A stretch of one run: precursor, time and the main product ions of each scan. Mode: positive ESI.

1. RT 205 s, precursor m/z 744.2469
153.0144|2.7; 177.0489|5.2; 205.0452|17.1; 217.0457|2.6; 238.1030|3.3; 250.1020|100.0; 251.1060|13.8; 252.1086|2.0; 262.1018|56.7; 263.1054|10.5; 327.0805|3.2; 355.0724|3.3; 400.1304|22.6; 401.1332|5.3; 570.1506|25.4; 571.1542|9.0; 572.1619|2.2

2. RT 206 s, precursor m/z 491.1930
123.0406|15.3; 129.0996|4.8; 130.0469|5.2; 139.0372|2.4; 147.0396|8.2; 153.0509|4.3; 158.0772|22.2; 165.0507|100.0; 166.0544|13.4; 175.1041|36.2; 176.1073|4.7; 195.0607|5.0; 207.0613|8.7; 299.0809|2.5; 317.0949|57.7; 318.0999|13.0

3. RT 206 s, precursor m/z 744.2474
177.0500|6.3; 205.0452|23.8; 206.0494|3.1; 217.0451|3.8; 238.1026|3.4; 250.1022|100.0; 251.1049|14.9; 262.1014|57.0; 263.1051|9.3; 327.0806|4.4; 355.0744|3.2; 400.1310|20.8; 401.1334|4.8; 570.1491|20.6; 571.1530|6.2

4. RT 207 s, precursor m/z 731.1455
123.0409|37.9; 127.0353|48.8; 135.0403|41.4; 139.0357|100.0; 151.0356|41.3; 153.0156|20.3; 163.0358|38.3; 231.0602|12.8; 247.0561|40.8; 259.0558|37.4; 261.0690|31.3; 271.0543|31.7; 275.0517|41.9; 283.0532|13.2; 287.0472|59.8; 289.0636|75.5; 290.0682|19.1; 301.0627|38.3; 393.0890|12.4; 409.0830|59.0; 410.0880|16.4; 427.0918|13.1

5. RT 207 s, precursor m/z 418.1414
139.0356|27.8; 151.0342|3.2; 163.0333|9.0; 175.0353|3.7; 177.0501|100.0; 178.0521|8.2; 179.0278|4.9; 189.0544|10.0; 201.0515|6.6; 202.1005|4.6; 205.0450|89.4; 206.0467|11.6; 217.0435|6.6; 250.1017|91.9; 251.1047|11.0; 262.1014|10.4; 313.0664|3.6; 327.0801|15.5; 328.0842|4.9; 355.0712|3.4; 400.1308|6.4; 418.1418|4.6

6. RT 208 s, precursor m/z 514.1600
123.0402|64.8; 124.0427|6.4; 131.0448|2.3; 147.0406|3.3; 149.0563|26.2; 150.0597|2.7; 153.0138|19.6; 153.0490|2.9; 163.0314|3.7; 165.0506|100.0; 166.0530|12.8; 177.0502|36.3; 178.0525|4.4; 179.0640|3.9; 195.0606|2.6; 208.0919|2.4; 299.0828|6.8; 300.0789|2.4; 317.0950|39.6; 318.0988|9.9; 319.0960|2.4; 469.1077|4.2

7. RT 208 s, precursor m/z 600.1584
139.0348|50.1; 140.0391|4.0; 153.0135|11.5; 163.0344|2.1; 165.0504|100.0; 166.0533|8.9; 177.0499|16.6; 178.0542|2.3; 205.0437|2.3; 283.0364|4.1; 315.0786|17.6; 316.0813|2.4; 333.0887|27.4; 334.0921|4.3; 485.0973|10.8; 486.0984|2.3

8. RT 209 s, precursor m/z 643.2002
123.0407|14.2; 129.0983|3.8; 139.0352|2.4; 147.0378|2.6; 153.0144|22.4; 153.0466|2.5; 158.0774|12.9; 165.0509|30.3; 166.0533|3.6; 175.1036|33.5; 176.1060|3.2; 177.0496|17.4; 281.0727|3.1; 299.0838|22.8; 300.0866|4.9; 317.0948|100.0; 318.0975|17.6; 319.0986|2.2; 469.1035|30.2; 470.1043|10.0

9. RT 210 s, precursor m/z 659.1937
129.0985|4.8; 139.0348|50.4; 140.0388|4.2; 153.0139|5.6; 158.0771|20.0; 165.0502|100.0; 166.0538|10.9; 175.1032|58.1; 176.1062|5.2; 177.0501|16.7; 315.0788|22.4; 316.0823|4.1; 333.0889|31.9; 334.0925|6.0; 485.0964|18.8; 486.0997|5.9

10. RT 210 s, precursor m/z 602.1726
139.0343|44.6; 140.0374|5.0; 151.0345|5.7; 153.0152|12.5; 153.0496|4.1; 163.0349|7.8; 165.0501|100.0; 166.0526|7.3; 177.0499|27.3; 181.0436|4.7; 205.0435|13.9; 250.0995|22.0; 262.1019|7.7; 283.0399|5.5; 301.0660|4.4; 315.0772|16.8; 317.0951|5.5; 319.0706|4.6; 333.0866|23.2; 334.0955|5.1; 384.1388|5.9; 485.0983|10.6

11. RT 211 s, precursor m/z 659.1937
129.0985|5.2; 130.0460|2.3; 139.0350|52.6; 140.0385|4.6; 153.0139|6.4; 158.0773|20.2; 165.0503|100.0; 166.0538|10.9; 175.1030|53.5; 176.1062|5.1; 177.0502|16.4; 315.0792|19.2; 316.0821|3.3; 333.0888|30.4; 334.0921|5.8; 485.0971|14.0; 486.1007|4.0

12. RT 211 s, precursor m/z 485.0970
123.0383|3.8; 139.0351|70.6; 140.0391|8.2; 147.0377|5.6; 153.0148|56.7; 153.0516|5.5; 154.0189|6.3; 163.0318|5.5; 165.0503|100.0; 166.0538|13.6; 177.0495|20.9; 178.0533|5.8; 181.0439|8.0; 259.0213|2.9; 277.0272|22.0; 303.0059|3.8; 315.0788|8.9; 317.0949|2.8; 319.0380|35.0; 320.0409|74.7; 321.0458|18.1; 333.0890|11.2

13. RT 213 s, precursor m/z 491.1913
123.0403|15.3; 129.0982|5.2; 130.0458|2.6; 147.0403|7.3; 153.0527|3.8; 158.0766|20.3; 165.0503|100.0; 166.0530|11.0; 175.1029|33.3; 176.1065|2.6; 177.0504|2.2; 195.0602|3.2; 207.0591|7.3; 317.0947|56.8; 318.0969|12.6

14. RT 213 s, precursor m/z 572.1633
123.0402|68.9; 124.0435|5.3; 139.0349|4.0; 149.0560|37.6; 150.0583|4.1; 153.0153|11.6; 163.0363|2.8; 165.0502|100.0; 166.0537|9.0; 177.0497|39.9; 178.0528|5.0; 189.0508|3.6; 205.0430|8.1; 250.1011|10.0; 262.0999|4.9; 289.0640|4.0; 299.0836|17.4; 300.0859|2.9; 317.0940|49.1; 318.0957|10.9; 469.1028|13.8; 470.1037|3.1

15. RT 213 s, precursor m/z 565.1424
205.0450|22.2; 250.1026|50.6; 295.0507|24.1; 325.0639|55.9; 337.0627|33.5; 349.0613|36.1; 355.0774|24.7; 361.0624|20.4; 363.0776|18.4; 379.0736|67.4; 380.0780|20.9; 391.0719|64.4; 409.0815|100.0; 410.0833|24.4; 427.0889|63.7; 457.0964|25.4; 475.0908|20.3; 481.1016|23.9; 493.0996|27.6; 511.1130|31.9; 529.1202|21.9; 563.1949|31.5

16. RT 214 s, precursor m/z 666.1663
139.0347|36.2; 140.0376|5.2; 153.0096|4.8; 165.0504|64.9; 166.0546|7.1; 177.0501|14.3; 178.0544|3.2; 181.0446|23.7; 205.0450|3.5; 250.0983|2.6; 257.0721|5.8; 315.0786|16.2; 331.0804|4.0; 333.0867|19.7; 334.0949|4.3; 359.1088|3.3; 413.9719|2.7; 485.0968|16.1; 486.1059|4.0; 539.9871|8.4; 622.0125|100.0; 623.0209|14.3

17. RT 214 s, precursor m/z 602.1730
123.0405|2.5; 139.0352|61.2; 140.0384|6.5; 147.0395|2.4; 153.0138|8.4; 153.0516|2.2; 163.0337|2.9; 165.0504|100.0; 166.0546|8.1; 177.0500|17.5; 181.0448|3.8; 205.0425|2.1; 315.0794|17.4; 316.0838|3.3; 333.0882|25.0; 334.0941|5.1; 485.0971|9.0; 486.0985|2.4

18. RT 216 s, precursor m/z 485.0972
123.0401|4.5; 139.0348|66.7; 140.0370|7.8; 147.0392|5.3; 153.0136|20.3; 153.0506|3.8; 163.0332|4.8; 165.0505|100.0; 166.0533|9.1; 177.0500|12.8; 181.0450|2.9; 189.0474|3.5; 205.0469|3.2; 315.0783|2.5; 317.0946|3.5; 319.0342|3.3; 320.0362|2.2; 333.0899|12.8

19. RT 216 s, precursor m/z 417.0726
111.0065|3.0; 139.0356|9.7; 145.0613|3.4; 150.0262|4.2; 151.0358|4.5; 153.0141|100.0; 154.0187|8.8; 159.0406|3.7; 163.0354|11.3; 173.0553|4.8; 177.0505|9.5; 191.0641|7.4; 201.0491|12.4; 203.0679|5.1; 205.0439|10.9; 219.0599|6.9; 221.0408|4.2; 229.0464|12.5; 247.0535|32.6; 248.0576|5.6; 250.1032|3.2; 417.0689|3.5

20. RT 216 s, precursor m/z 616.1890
123.0399|2.3; 139.0354|57.4; 140.0393|4.5; 147.0388|2.0; 153.0140|9.2; 165.0502|100.0; 166.0544|10.4; 177.0494|15.6; 178.0539|2.3; 181.0456|2.6; 303.0428|2.5; 315.0797|21.1; 316.0836|5.0; 317.0921|2.5; 333.0895|31.6; 334.0913|5.7; 485.0963|15.3; 486.1012|3.8; 539.9915|4.4; 558.0024|2.2

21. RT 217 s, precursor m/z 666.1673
139.0353|49.5; 140.0383|5.1; 153.0131|6.4; 165.0504|100.0; 166.0548|8.4; 177.0510|14.0; 178.0523|2.8; 181.0473|4.0; 195.0818|4.3; 205.0444|2.9; 315.0800|19.5; 316.0836|4.0; 333.0901|32.9; 334.0919|7.0; 485.0980|14.1; 486.0985|3.6; 539.9985|2.7; 622.0159|35.6; 623.0146|5.8

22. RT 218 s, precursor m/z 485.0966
123.0405|3.4; 139.0353|50.9; 140.0392|4.1; 147.0399|3.7; 153.0137|14.2; 153.0497|4.4; 163.0356|4.5; 165.0500|100.0; 166.0537|12.1; 177.0502|14.3; 181.0448|3.6; 189.0513|2.6; 195.0587|2.1; 205.0453|2.6; 207.0600|3.2; 315.0769|2.9; 316.0808|2.1; 317.0934|7.5; 318.0992|4.0; 333.0881|8.2

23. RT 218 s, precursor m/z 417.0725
139.0353|9.6; 146.0554|3.6; 150.0257|3.7; 151.0319|3.1; 153.0139|100.0; 154.0173|7.7; 161.0523|3.8; 163.0365|4.0; 173.0569|4.9; 177.0508|3.8; 187.0362|3.0; 191.0663|10.1; 201.0529|9.3; 203.0215|3.2; 205.0456|7.5; 219.0575|6.2; 247.0539|20.1; 248.0584|3.2

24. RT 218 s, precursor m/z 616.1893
139.0346|63.7; 140.0395|3.9; 153.0141|12.7; 153.0491|2.0; 163.0355|2.9; 165.0503|100.0; 166.0542|11.9; 177.0500|18.6; 178.0524|3.0; 181.0454|2.7; 189.0503|2.3; 205.0442|2.4; 315.0784|24.3; 316.0833|4.2; 333.0891|49.6; 334.0922|8.8; 485.0968|19.1; 486.1016|6.4; 539.9944|3.6

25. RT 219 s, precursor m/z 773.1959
85.0278|4.3; 123.0418|3.7; 139.0339|8.3; 145.0430|8.1; 153.0128|9.0; 153.0496|4.0; 163.0300|4.9; 163.0576|3.4; 165.0496|5.7; 175.1063|4.2; 193.0468|4.6; 205.0475|6.8; 250.1017|25.2; 251.1070|3.0; 262.1021|11.1; 301.0644|6.0; 303.0433|100.0; 304.0450|18.9; 315.0835|7.0; 400.1311|6.0; 453.0999|4.5; 605.1579|4.1

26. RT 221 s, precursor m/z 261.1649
103.0513|15.4; 114.0994|4.6; 131.0454|100.0; 132.0490|7.8; 201.1331|4.6; 202.1177|14.2; 244.1375|2.8; 261.1646|3.6

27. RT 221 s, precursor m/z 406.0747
128.9851|3.6; 139.0344|3.6; 153.0141|9.4; 158.9925|3.3; 192.0450|4.5; 201.0076|8.4; 219.0131|13.5; 237.0210|26.1; 255.0328|5.4; 257.0349|3.9; 273.0248|3.6; 279.0331|3.9; 303.0429|100.0; 304.0482|22.3; 305.0443|5.9; 358.9976|3.7; 365.0718|5.2; 377.0109|11.9; 378.0168|3.8; 395.0215|12.1

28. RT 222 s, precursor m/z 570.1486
123.0407|42.0; 139.0349|14.0; 149.0573|23.7; 153.0155|15.5; 163.0372|8.5; 165.0499|52.1; 177.0500|77.0; 178.0533|6.2; 189.0495|12.6; 205.0439|97.5; 206.0470|10.6; 217.0443|9.9; 238.0986|6.4; 250.1012|100.0; 251.1057|21.6; 262.1017|57.0; 299.0853|8.7; 303.0796|5.9; 317.0947|19.0; 327.0779|18.1; 400.1297|15.2; 469.1044|7.6

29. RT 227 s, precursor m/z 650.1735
123.0393|2.9; 139.0352|45.4; 140.0413|2.4; 147.0410|2.6; 153.0148|6.1; 165.0504|100.0; 166.0542|10.3; 169.0452|2.0; 177.0499|17.1; 178.0520|2.6; 189.0509|3.4; 315.0799|19.9; 316.0792|2.3; 317.0969|3.1; 333.0892|31.1; 334.0947|4.7; 485.0969|12.8; 486.1003|3.2

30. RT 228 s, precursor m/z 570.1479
139.0351|31.5; 153.0135|15.1; 163.0343|9.9; 165.0506|13.5; 177.0493|35.2; 189.0504|28.8; 193.0435|6.7; 205.0443|71.6; 206.0478|11.2; 217.0438|36.2; 238.1017|11.4; 250.1012|77.8; 251.1035|12.7; 262.1010|100.0; 263.1039|15.4; 327.0790|33.4; 328.0827|7.5; 355.0726|26.2; 356.0787|6.9; 400.1298|34.8; 401.1332|7.5; 570.1477|7.4

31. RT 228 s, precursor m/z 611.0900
139.0350|52.5; 140.0380|3.7; 153.0142|100.0; 154.0175|7.9; 163.0348|6.2; 165.0495|4.5; 289.0632|33.6; 290.0673|5.4; 303.0432|7.2; 304.0487|2.1; 441.0711|2.9

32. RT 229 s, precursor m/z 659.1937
129.0985|4.8; 130.0462|2.2; 139.0349|54.9; 140.0383|4.3; 153.0141|4.7; 158.0770|18.7; 165.0502|100.0; 166.0535|10.5; 175.1031|52.5; 176.1059|4.7; 177.0500|17.0; 315.0786|18.0; 316.0822|3.7; 333.0889|26.3; 334.0922|5.1; 485.0963|13.2; 486.0997|3.8

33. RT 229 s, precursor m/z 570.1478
139.0347|23.6; 153.0147|11.3; 163.0324|5.4; 165.0513|6.5; 177.0501|50.1; 178.0521|6.4; 189.0489|15.7; 193.0454|4.7; 205.0439|73.0; 206.0475|10.0; 217.0437|22.1; 238.0993|15.5; 250.1013|100.0; 251.1024|10.8; 262.1005|75.9; 263.1025|11.2; 327.0781|22.8; 328.0853|4.6; 355.0749|14.4; 400.1288|24.3; 401.1329|6.2; 570.1456|6.8

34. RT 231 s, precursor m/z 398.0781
142.9968|6.8; 161.0093|5.8; 189.0831|4.5; 192.0373|4.2; 201.0013|8.2; 204.0676|5.1; 205.0410|3.7; 219.0137|15.2; 237.0218|19.6; 287.0480|100.0; 288.0536|14.9; 291.0323|4.8; 343.0107|4.8; 361.0127|10.6; 379.0233|17.8; 380.0492|4.0

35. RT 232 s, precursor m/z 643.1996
123.0409|26.7; 124.0443|2.2; 129.0984|3.2; 139.0343|2.7; 149.0555|14.8; 153.0146|20.5; 158.0773|15.0; 165.0507|40.6; 166.0536|3.4; 175.1035|43.5; 176.1074|4.3; 177.0504|22.0; 178.0536|2.2; 281.0736|2.4; 299.0849|22.6; 300.0894|4.9; 317.0947|100.0; 318.0985|20.9; 319.1016|3.8; 469.1029|39.4; 470.1050|10.9; 471.1102|2.2

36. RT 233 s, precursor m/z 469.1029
123.0404|38.5; 124.0424|3.8; 139.0311|7.3; 147.0381|3.8; 149.0387|3.1; 149.0579|11.1; 153.0153|28.8; 153.0453|3.8; 163.0348|5.8; 165.0507|100.0; 166.0543|7.5; 177.0501|19.7; 189.0508|3.9; 195.0598|3.5; 207.0567|3.6; 299.0825|5.2; 317.0942|11.5; 318.1042|3.0

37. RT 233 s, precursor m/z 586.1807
123.0404|66.3; 124.0456|4.3; 139.0358|11.4; 149.0560|49.0; 150.0614|5.0; 151.0390|6.2; 153.0151|19.4; 165.0505|100.0; 166.0517|9.7; 175.1041|4.7; 177.0503|36.2; 178.0530|4.9; 191.0668|4.2; 203.0664|14.9; 241.0797|21.9; 299.0840|17.6; 317.0952|53.3; 318.0977|8.9; 341.0949|13.4; 359.1012|4.4; 469.1030|18.5; 470.1059|4.2

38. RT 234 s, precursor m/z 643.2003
123.0406|83.7; 124.0436|5.9; 129.0990|6.9; 130.0473|4.1; 149.0558|51.9; 150.0601|4.6; 153.0145|14.3; 158.0772|35.7; 159.0811|2.6; 165.0505|100.0; 166.0539|8.6; 175.1034|87.6; 176.1067|8.1; 177.0501|44.1; 178.0533|5.0; 299.0850|26.8; 300.0883|5.2; 317.0951|75.0; 318.0988|14.8; 319.1010|2.2; 469.1027|23.7; 470.1055|6.5

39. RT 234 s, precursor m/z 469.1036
123.0405|34.8; 124.0424|3.5; 139.0350|100.0; 140.0405|4.4; 145.0253|2.2; 147.0389|2.5; 149.0519|4.0; 151.0340|4.8; 153.0132|15.1; 163.0348|21.9; 165.0505|50.5; 166.0535|7.0; 177.0488|7.5; 205.0480|3.6; 207.0624|4.8; 289.0656|9.1; 290.0680|2.4; 303.0417|4.2; 304.0442|4.6; 317.0936|7.2; 318.0970|3.2

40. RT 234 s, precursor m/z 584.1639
123.0404|75.3; 124.0426|10.1; 139.0352|6.7; 149.0561|48.0; 150.0583|3.1; 153.0164|15.8; 163.0337|5.4; 165.0506|100.0; 166.0536|9.2; 175.1046|3.7; 177.0498|35.9; 178.0518|4.7; 181.0451|2.6; 203.0670|8.2; 241.0806|14.3; 299.0861|17.3; 300.0872|3.5; 317.0943|60.5; 318.0976|11.3; 469.1030|18.6; 470.1098|4.2; 558.0076|2.9

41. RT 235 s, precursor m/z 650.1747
123.0418|53.6; 139.0324|15.9; 149.0558|56.0; 150.0580|5.4; 153.0128|22.7; 163.0332|6.9; 165.0501|100.0; 166.0535|5.5; 177.0497|30.2; 178.0575|6.2; 195.0845|9.8; 299.0876|20.0; 311.0333|7.1; 317.0952|49.4; 318.0971|11.3; 333.0870|10.3; 469.0974|15.0; 470.1066|9.6; 471.1138|5.9

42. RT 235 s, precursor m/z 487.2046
123.0407|1.5; 139.0357|4.8; 147.0425|0.6; 151.0400|0.7; 152.9743|0.5; 153.0145|3.1; 153.1234|0.7; 163.0393|0.8; 165.0506|4.7; 166.0502|0.5; 177.0495|1.6; 181.0430|1.9; 191.0287|0.6; 252.0923|0.7; 333.0899|0.8; 335.0884|11.7; 336.0929|1.5; 355.1667|4.8; 356.1588|0.6; 487.2051|100.0

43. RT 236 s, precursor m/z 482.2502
123.0392|14.3; 135.1124|27.6; 139.0353|49.1; 153.0130|69.0; 153.1240|100.0; 154.1263|18.5; 163.0364|20.6; 165.0496|67.2; 166.0575|10.9; 177.0515|14.7; 181.0427|15.8; 317.0905|9.8; 333.0945|10.8; 335.0893|23.0; 355.1675|18.7

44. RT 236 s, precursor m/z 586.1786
123.0410|73.4; 124.0445|4.0; 139.0347|4.6; 149.0565|48.2; 150.0609|5.9; 153.0140|12.7; 154.0194|2.4; 163.0356|2.6; 165.0152|3.9; 165.0509|100.0; 166.0537|9.7; 177.0498|30.6; 178.0564|4.6; 203.0642|5.3; 299.0862|15.1; 300.0903|4.9; 317.0945|48.0; 318.0992|11.3; 341.0965|6.0; 355.1664|2.8; 469.1061|12.3; 558.0014|4.0

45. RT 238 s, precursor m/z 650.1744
139.0352|52.8; 140.0395|5.6; 153.0139|6.8; 163.0352|2.3; 165.0504|100.0; 166.0536|9.4; 177.0509|18.0; 178.0536|2.4; 315.0788|19.4; 316.0809|5.3; 333.0890|27.9; 334.0927|5.8; 485.0966|14.2; 486.1060|3.2

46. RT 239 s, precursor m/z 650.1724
139.0347|52.2; 140.0394|3.4; 153.0151|6.5; 163.0348|2.6; 165.0504|100.0; 166.0542|10.1; 177.0507|16.8; 189.0510|2.3; 195.0829|2.1; 205.0463|2.9; 315.0780|19.4; 316.0850|5.0; 333.0898|26.8; 334.0911|5.3; 485.0979|9.9; 486.0992|2.7

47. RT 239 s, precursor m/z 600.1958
123.0409|82.3; 124.0453|6.4; 139.0347|2.1; 147.0405|2.2; 149.0558|54.7; 150.0588|5.8; 153.0148|21.7; 154.0152|4.0; 163.0340|3.3; 165.0503|100.0; 166.0542|13.6; 177.0510|42.9; 178.0533|5.5; 287.0489|8.9; 299.0838|21.4; 300.0842|4.8; 317.0941|62.1; 318.0967|11.4; 469.1035|19.4; 470.1054|5.9; 597.2221|8.5; 598.2220|4.2

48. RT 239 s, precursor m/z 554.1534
123.0402|4.1; 139.0343|2.2; 147.0411|2.6; 153.0126|4.9; 163.0361|2.5; 165.0505|2.4; 175.0360|3.2; 177.0505|46.0; 178.0538|5.7; 189.0506|7.2; 205.0456|79.4; 206.0490|11.7; 217.0426|6.3; 218.0489|3.3; 250.1016|100.0; 251.1039|13.2; 262.1018|22.0; 263.1052|8.3; 311.0842|10.1; 339.0802|5.5; 384.1347|10.6; 385.1362|3.3

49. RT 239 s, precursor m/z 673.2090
123.0300|5.1; 139.0350|94.8; 140.0368|6.0; 149.0553|8.3; 153.0114|8.0; 158.0768|22.6; 163.0369|11.6; 165.0488|9.4; 175.1048|46.4; 179.0667|100.0; 180.0711|10.7; 181.0473|5.1; 191.0654|29.9; 203.0659|10.1; 219.0959|6.5; 329.0964|16.9; 341.0963|14.4; 347.1051|7.4; 359.1068|8.7; 469.1001|4.5; 499.1121|5.8; 671.3350|6.3

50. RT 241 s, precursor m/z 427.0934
107.0459|64.9; 108.0497|5.4; 139.0350|100.0; 140.0380|7.7; 149.0556|7.9; 151.0355|4.9; 153.0145|55.4; 154.0190|4.0; 191.0655|3.2; 257.0756|3.0; 275.0862|5.4

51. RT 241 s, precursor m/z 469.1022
107.0471|4.6; 123.0404|33.7; 139.0343|12.3; 147.0403|5.1; 148.0399|3.9; 149.0540|6.0; 153.0133|20.3; 153.0495|8.4; 163.0379|6.2; 165.0504|100.0; 166.0539|15.9; 177.0507|20.4; 191.0315|4.0; 263.0730|7.6; 271.0954|3.6; 299.0882|4.9; 309.0312|4.4; 317.0948|12.3; 318.0990|4.2

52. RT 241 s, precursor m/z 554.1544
123.0411|17.3; 147.0402|4.9; 151.0318|3.1; 153.0146|13.3; 165.0497|4.4; 177.0505|13.8; 189.0505|25.1; 205.0457|17.9; 217.0445|33.5; 218.0479|5.1; 238.1025|3.2; 250.1017|26.5; 251.1063|6.0; 262.1016|100.0; 263.1050|13.1; 264.1072|3.2; 311.0840|19.7; 312.0841|4.9; 339.0793|17.9; 340.0836|6.8; 384.1367|23.1; 385.1431|7.8

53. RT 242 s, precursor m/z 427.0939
107.0462|83.8; 108.0504|7.1; 139.0355|100.0; 140.0386|7.4; 149.0556|4.7; 151.0355|6.6; 153.0149|53.6; 154.0162|3.2; 191.0650|3.3; 257.0775|3.8; 275.0864|3.0

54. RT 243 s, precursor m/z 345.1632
103.0525|5.5; 117.0663|2.9; 119.0442|2.8; 121.0610|2.7; 123.0759|2.8; 131.0455|11.2; 137.0562|63.5; 138.0623|3.9; 149.0566|3.2; 149.0940|5.2; 151.0712|31.8; 152.0731|2.8; 161.0548|5.1; 163.0700|27.2; 164.0765|4.2; 175.0704|16.6; 177.0872|100.0; 178.0908|11.8; 195.0974|17.1; 196.1011|3.4; 299.1194|4.8; 311.1203|3.5

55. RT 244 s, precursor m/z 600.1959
123.0406|78.8; 124.0433|6.3; 131.0452|2.1; 139.0354|3.3; 147.0407|2.2; 149.0559|43.6; 150.0583|5.0; 153.0141|11.4; 163.0358|2.2; 165.0506|100.0; 166.0545|11.4; 177.0503|32.6; 178.0540|5.7; 299.0845|17.9; 300.0862|2.4; 317.0949|60.4; 318.0983|13.0; 469.1029|16.7; 470.1086|5.2

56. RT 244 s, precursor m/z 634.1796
123.0411|69.2; 124.0448|6.6; 139.0372|10.3; 149.0557|54.6; 150.0582|6.8; 153.0145|20.0; 163.0327|4.9; 165.0508|100.0; 166.0537|10.6; 177.0510|38.8; 178.0542|7.9; 203.0652|8.3; 299.0850|16.6; 300.0917|5.1; 317.0951|56.6; 318.0999|14.7; 319.0782|4.7; 341.0950|12.5; 359.1035|4.6; 435.0587|4.1; 469.1030|19.3; 470.1093|7.7

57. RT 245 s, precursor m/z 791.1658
139.0355|56.5; 153.0147|17.2; 165.0514|46.3; 177.0509|29.4; 181.0463|7.3; 189.0518|7.7; 195.0825|21.1; 205.0441|6.5; 273.0654|5.8; 289.0673|6.4; 307.0721|12.2; 315.0802|100.0; 316.0849|8.0; 317.0926|7.5; 333.0893|76.0; 334.0908|17.1; 339.0789|24.7; 363.0757|5.6; 441.1121|19.2; 459.1187|9.9; 485.0973|6.0; 621.1687|26.6

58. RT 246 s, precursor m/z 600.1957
123.0406|85.7; 124.0426|10.2; 139.0334|22.2; 149.0570|48.0; 153.0146|23.0; 154.0198|5.3; 163.0343|5.4; 165.0509|100.0; 166.0558|6.4; 177.0488|34.4; 178.0566|8.1; 299.0862|15.8; 317.0969|47.8; 318.0987|15.1; 319.0988|5.3; 469.1017|13.6; 597.2969|5.8

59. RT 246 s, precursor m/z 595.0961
123.0407|79.0; 124.0446|8.8; 139.0346|53.1; 140.0369|2.3; 147.0432|3.7; 151.0355|14.0; 153.0143|100.0; 154.0187|10.2; 155.0187|3.4; 163.0366|4.1; 165.0507|4.8; 273.0680|21.2; 274.0731|4.1; 317.0988|3.7; 425.0807|3.6

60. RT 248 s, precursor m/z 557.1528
123.0396|12.5; 139.0358|92.9; 153.0153|100.0; 163.0354|26.0; 177.0512|19.5; 181.0461|16.8; 181.0828|11.4; 189.0490|27.5; 193.0824|37.8; 205.0451|39.8; 205.0795|13.4; 206.0483|12.3; 231.0973|13.8; 237.1085|27.3; 250.1039|20.8; 262.1014|16.2; 301.0652|22.1; 343.1103|60.3; 344.1128|11.0; 361.1204|27.5; 387.1342|31.7; 405.1442|12.0

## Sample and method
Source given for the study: food fermentation metagenome
Mass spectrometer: maXis
Extract: ethanol
Method: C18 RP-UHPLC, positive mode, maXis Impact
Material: White tea
Food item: Rose Peony
Title: GFOP - Food - Plate6 chocolate tea egg
